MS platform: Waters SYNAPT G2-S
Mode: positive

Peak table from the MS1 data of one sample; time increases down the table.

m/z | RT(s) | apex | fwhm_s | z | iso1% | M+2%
1167.208 | 354 | 6.8e3 | 9 | 2 | 77 | -
1167.573 | 354 | 5.7e3 | 8 | 3 | 128 | -
1047.685 | 354 | 5.5e3 | 5 | - | - | -
890.964 | 354 | 5.4e3 | 6 | - | - | -
981.176 | 354 | 4.9e3 | 5 | - | - | -
1099.190 | 355 | 8.2e3 | 9 | - | - | -
892.156 | 355 | 7.1e3 | 7 | - | - | -
1107.432 | 355 | 6.4e3 | 8 | - | - | -
1046.627 | 355 | 5.7e3 | 7 | - | - | -
1178.206 | 355 | 5.1e3 | 6 | - | - | -
1109.191 | 355 | 5.1e3 | 9 | - | - | -
1103.077 | 357 | 7.1e3 | 7 | - | - | -
1171.582 | 357 | 5.8e3 | 6 | - | - | -
1041.184 | 357 | 5.6e3 | 5 | - | - | -
1040.073 | 366 | 4.1e3 | 5 | - | - | -
985.328 | 373 | 7.2e3 | 6 | - | - | -
1170.016 | 376 | 7.6e3 | 3 | - | - | -
1169.576 | 376 | 5.2e3 | 3 | - | - | -
1182.084 | 379 | 2.0e3 | 6 | - | - | -
995.485 | 380 | 8.3e3 | 7 | - | - | -
1039.290 | 380 | 6.6e3 | 9 | - | - | -
1100.836 | 380 | 1.9e3 | 19 | - | - | -
1166.517 | 380 | 1.6e3 | 5 | - | - | -
1181.518 | 380 | 1.4e3 | 9 | - | - | -
1112.262 | 381 | 8.2e3 | 6 | - | - | -
982.228 | 381 | 8.0e3 | 7 | - | - | -
1036.904 | 381 | 6.7e3 | 6 | - | - | -
1098.020 | 382 | 2.3e3 | 11 | - | - | -
1097.423 | 382 | 1.5e3 | 18 | - | - | -
1166.572 | 383 | 7.1e3 | 5 | - | - | -
237.148 | 383 | 5.7e3 | 5 | - | - | -
985.746 | 383 | 2.6e3 | 17 | - | - | -
1036.623 | 383 | 2.2e3 | 14 | - | - | -
1039.627 | 383 | 2.2e3 | 8 | - | - | -
985.542 | 383 | 2.1e3 | 5 | - | - | -
1100.656 | 384 | 6.9e3 | 4 | - | - | -
1101.780 | 384 | 5.0e3 | 10 | - | - | -
1050.580 | 385 | 5.3e3 | 6 | - | - | -
1169.954 | 385 | 5.0e3 | 9 | - | - | -
1169.327 | 385 | 3.8e3 | 7 | - | - | -
985.590 | 385 | 2.6e3 | 13 | - | - | -
1050.848 | 385 | 2.3e3 | 6 | - | - | -
1100.309 | 385 | 1.9e3 | 18 | - | - | -
982.012 | 385 | 1.3e3 | 9 | - | - | -
1097.485 | 386 | 3.6e3 | 6 | - | - | -
1036.969 | 386 | 1.8e3 | 10 | - | - | -
1166.450 | 387 | 6.0e3 | 5 | - | - | -
1112.430 | 387 | 5.0e3 | 8 | - | - | -
1100.890 | 387 | 1.7e3 | 5 | - | - | -
982.059 | 387 | 1.1e3 | 13 | - | - | -
982.329 | 389 | 2.4e3 | 11 | - | - | -
1039.672 | 389 | 2.3e3 | 8 | - | - | -
1166.525 | 389 | 2.2e3 | 10 | - | - | -
1039.732 | 389 | 2.1e3 | 15 | - | - | -
945.712 | 389 | 1.2e3 | 7 | - | - | -
1039.177 | 389 | 1.2e3 | 8 | 3 | 223 | -
1040.119 | 390 | 7.8e3 | 5 | - | - | -
1100.968 | 390 | 7.6e3 | 7 | - | - | -
1098.069 | 390 | 7.1e3 | 7 | - | - | -
1112.014 | 390 | 5.8e3 | 9 | - | - | -
1050.521 | 390 | 5.0e3 | 4 | - | - | -
1101.251 | 390 | 3.7e3 | 14 | - | - | -
984.694 | 390 | 1.8e3 | 12 | - | - | -
1101.511 | 390 | 1.6e3 | 10 | - | - | -
982.434 | 390 | 1.5e3 | 15 | - | - | -
1166.706 | 390 | 1.4e3 | 12 | - | - | -
1181.839 | 391 | 6.4e3 | 4 | - | - | -
985.850 | 391 | 1.5e3 | 20 | - | - | -
1170.638 | 392 | 1.5e3 | 8 | - | - | -
1170.210 | 393 | 3.6e3 | 15 | - | - | -
1101.484 | 393 | 3.4e3 | 15 | - | - | -
936.563 | 393 | 1.3e3 | 12 | - | - | -
1101.889 | 393 | 1.2e3 | 5 | - | - | -
1100.903 | 393 | 1.1e3 | 7 | - | - | -
1101.557 | 394 | 2.5e3 | 22 | - | - | -
1036.563 | 394 | 1.3e3 | 7 | - | - | -
1170.390 | 395 | 3.7e3 | 14 | - | - | -
1170.461 | 396 | 3.2e3 | 13 | - | - | -
1100.711 | 396 | 2.0e3 | 13 | 1 | 100 | -
1101.067 | 396 | 1.0e3 | 11 | - | - | -
1036.730 | 397 | 5.9e3 | 6 | - | - | -
1040.464 | 397 | 5.5e3 | 4 | - | - | -
1181.711 | 397 | 2.2e3 | 13 | - | - | -
982.383 | 398 | 8.1e3 | 8 | - | - | -
1040.136 | 398 | 6.9e3 | 7 | - | - | -
1036.900 | 398 | 5.6e3 | 5 | - | - | -
1039.847 | 398 | 4.4e3 | 7 | - | - | -
1101.191 | 398 | 2.2e3 | 10 | - | - | -
1181.587 | 398 | 1.4e3 | 12 | - | - | -
1169.761 | 398 | 1.1e3 | 10 | - | - | -
1112.144 | 399 | 5.2e3 | 7 | - | - | -
1100.436 | 399 | 2.9e3 | 9 | 3 | 169 | -
1166.509 | 399 | 1.5e3 | 11 | - | - | -
1050.682 | 400 | 5.0e3 | 10 | - | - | -
1170.262 | 400 | 2.5e3 | 11 | - | - | -
1097.610 | 400 | 2.0e3 | 11 | - | - | -
1169.001 | 400 | 1.4e3 | 10 | - | - | -
1100.478 | 401 | 7.7e3 | 5 | - | - | -
1036.675 | 401 | 5.0e3 | 7 | - | - | -
1112.249 | 401 | 1.6e3 | 13 | - | - | -
1169.338 | 401 | 1.5e3 | 7 | - | - | -
1170.153 | 401 | 1.2e3 | 10 | - | - | -
1181.824 | 403 | 7.8e3 | 7 | - | - | -
1169.317 | 403 | 6.0e3 | 9 | - | - | -
982.173 | 403 | 9.8e2 | 9 | - | - | -
982.279 | 405 | 2.4e3 | 9 | - | - | -
985.645 | 405 | 1.9e3 | 14 | - | - | -
1036.849 | 405 | 1.8e3 | 7 | - | - | -
1112.317 | 405 | 1.7e3 | 29 | - | - | -
1101.134 | 405 | 1.3e3 | 14 | - | - | -
985.589 | 405 | 1.2e3 | 8 | - | - | -
250.178 | 405 | 1.2e3 | 5 | - | - | -
1166.410 | 405 | 9.3e2 | 11 | - | - | -
1112.078 | 405 | 9.1e2 | 11 | - | - | -
985.115 | 405 | 7.6e2 | 9 | - | - | -
1168.631 | 405 | 7.3e2 | 7 | - | - | -
1112.020 | 406 | 1.8e3 | 7 | - | - | -
1040.511 | 406 | 1.3e3 | 17 | - | - | -
1039.619 | 406 | 1.2e3 | 20 | - | - | -
1100.838 | 406 | 1.0e3 | 16 | - | - | -
332.152 | 407 | 1.4e3 | 4 | - | - | -
1181.518 | 407 | 1.3e3 | 14 | 2 | 102 | -
1036.726 | 407 | 7.7e2 | 8 | - | - | -
1101.323 | 408 | 1.9e3 | 4 | - | - | -
1169.398 | 408 | 1.3e3 | 14 | - | - | -
237.148 | 408 | 1.3e3 | 13 | - | - | -
1169.582 | 409 | 9.1e2 | 11 | - | - | -
1040.676 | 409 | 8.0e2 | 4 | - | - | -
1170.265 | 410 | 6.4e3 | 4 | - | - | -
1166.328 | 410 | 6.2e3 | 5 | - | - | -
1170.326 | 410 | 5.7e3 | 4 | - | - | -
1170.024 | 410 | 4.8e3 | 7 | - | - | -
1170.388 | 410 | 3.6e3 | 4 | - | - | -
1191.309 | 410 | 3.3e3 | 6 | - | - | -
1101.961 | 410 | 9.2e2 | 11 | - | - | -
984.744 | 411 | 8.2e2 | 8 | - | - | -
1100.661 | 412 | 1.1e3 | 16 | - | - | -
936.660 | 412 | 6.2e2 | 11 | - | - | -
1169.631 | 413 | 9.5e2 | 10 | 2 | 157 | -
1169.017 | 413 | 5.8e2 | 9 | 2 | 148 | -
1036.627 | 414 | 1.2e3 | 17 | - | - | -
1112.570 | 414 | 1.0e3 | 12 | - | - | -
1181.839 | 414 | 9.4e2 | 20 | - | - | -
1112.546 | 414 | 8.8e2 | 9 | - | - | -
1170.008 | 415 | 1.1e3 | 11 | - | - | -
1170.576 | 415 | 9.9e2 | 10 | - | - | -
984.803 | 415 | 7.3e2 | 7 | - | - | -
1101.543 | 416 | 1.4e3 | 6 | - | - | -
1181.891 | 416 | 1.2e3 | 13 | - | - | -
1166.012 | 416 | 1.0e3 | 8 | - | - | -
985.639 | 416 | 8.6e2 | 9 | - | - | -
1040.014 | 416 | 6.5e2 | 12 | - | - | -
1169.380 | 418 | 8.8e2 | 7 | - | - | -
308.208 | 418 | 6.5e2 | 12 | - | - | -
1100.890 | 419 | 1.0e3 | 11 | 1 | 72 | -
982.170 | 419 | 7.2e2 | 11 | - | - | -
1036.675 | 419 | 6.8e2 | 9 | - | - | -
1097.780 | 420 | 1.2e3 | 20 | - | - | -
464.281 | 420 | 5.3e2 | 6 | - | - | -
1050.578 | 421 | 7.0e2 | 12 | - | - | -
1169.339 | 422 | 7.4e2 | 10 | - | - | -
179.143 | 423 | 2.9e3 | 8 | - | - | -
368.150 | 423 | 1.9e3 | 8 | - | - | -
384.115 | 423 | 1.3e3 | 8 | - | - | -
390.132 | 423 | 7.5e2 | 7 | - | - | -
1181.708 | 423 | 5.5e2 | 12 | - | - | -
1175.793 | 423 | 5.2e2 | 9 | - | - | -
1069.558 | 425 | 2.8e3 | 4 | 1 | 57 | -
1097.481 | 425 | 8.4e2 | 8 | - | - | -
144.992 | 427 | 7.4e2 | 48 | - | - | -
972.478 | 427 | 5.8e2 | 20 | - | - | -
1036.796 | 428 | 4.8e2 | 7 | - | - | -
1170.574 | 430 | 3.6e2 | 10 | - | - | -
1101.831 | 430 | 3.6e2 | 8 | - | - | -
277.216 | 431 | 3.5e2 | 18 | - | - | -
985.746 | 432 | 6.7e2 | 7 | - | - | -
219.137 | 432 | 5.6e2 | 6 | - | - | -
1170.327 | 432 | 4.5e2 | 5 | - | - | -
423.234 | 433 | 7.3e2 | 7 | - | - | -
460.193 | 434 | 9.2e2 | 3 | - | - | -
995.412 | 435 | 9.4e2 | 7 | - | - | -
1170.644 | 435 | 3.6e2 | 9 | - | - | -
616.459 | 437 | 6.3e2 | 4 | - | - | -
401.234 | 437 | 5.2e2 | 8 | - | - | -
980.459 | 438 | 3.8e2 | 7 | - | - | -
976.501 | 439 | 7.9e2 | 14 | - | - | -
357.206 | 440 | 1.6e3 | 3 | - | - | -
439.356 | 442 | 4.6e2 | 11 | - | - | -
974.496 | 444 | 4.7e3 | 18 | 1 | 48 | -
119.086 | 445 | 1.9e3 | 3 | - | - | -
439.197 | 445 | 4.9e2 | 6 | - | - | -
995.421 | 445 | 3.9e2 | 7 | - | - | -
812.440 | 446 | 6.7e2 | 4 | 1 | 21 | -
186.185 | 446 | 5.8e2 | 10 | - | - | -
979.451 | 449 | 7.8e2 | 20 | 1 | 52 | -
348.325 | 449 | 5.1e2 | 3 | - | - | -
268.264 | 451 | 5.7e3 | 5 | - | - | -
371.327 | 451 | 3.1e3 | 4 | - | - | -
674.506 | 451 | 5.4e2 | 5 | - | - | -
323.163 | 451 | 3.7e2 | 12 | - | - | -
